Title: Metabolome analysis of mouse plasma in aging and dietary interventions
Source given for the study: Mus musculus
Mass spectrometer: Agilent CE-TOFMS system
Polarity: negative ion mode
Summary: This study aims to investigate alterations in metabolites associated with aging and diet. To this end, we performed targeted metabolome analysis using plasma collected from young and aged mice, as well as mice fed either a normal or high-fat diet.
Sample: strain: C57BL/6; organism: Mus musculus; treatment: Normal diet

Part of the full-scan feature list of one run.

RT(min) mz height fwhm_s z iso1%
16.89 121.426 2.0e3 5 - -
16.89 118.496 2.0e3 10 - -
16.90 60.166 7.3e3 16 - -
16.90 60.469 4.2e3 7 - -
16.90 118.591 1.8e3 5 - -
16.91 120.173 8.1e3 10 - -
16.91 60.148 7.5e3 11 - -
16.91 256.050 2.1e3 12 - -
16.91 137.044 1.5e3 5 - -
16.92 122.976 3.2e3 9 - -
16.92 60.745 3.2e3 11 - -
16.92 120.952 2.7e3 5 - -
16.93 60.392 4.9e3 5 - -
16.93 58.776 4.7e3 6 - -
16.94 58.656 4.0e3 9 - -
16.94 60.682 3.3e3 8 - -
16.94 118.148 2.2e3 3 - -
16.97 59.900 8.5e3 7 - -
16.97 60.338 5.4e3 6 - -
16.97 58.555 3.2e3 3 - -
16.98 59.797 1.1e4 5 - -
16.98 60.854 2.8e3 9 - -
16.98 121.195 2.5e3 4 - -
16.98 121.663 1.7e3 4 - -
16.98 121.747 1.7e3 7 - -
16.99 92.146 8.2e3 9 - -
16.99 120.811 2.9e3 4 - -
17.01 60.112 8.8e3 5 - -
17.01 59.959 7.8e3 7 - -
17.01 134.044 2.5e3 109 - -
17.02 120.307 5.7e3 6 - -
17.02 123.985 1.8e3 7 - -
17.03 121.247 2.5e3 8 - -
17.03 118.419 2.3e3 5 - -
17.03 61.550 1.8e3 6 - -
17.04 60.315 5.5e3 7 - -
17.04 58.942 4.7e3 5 - -
17.04 62.032 2.3e3 9 - -
17.04 682.023 2.2e3 41 - -
17.06 89.023 1.6e3 29 - -
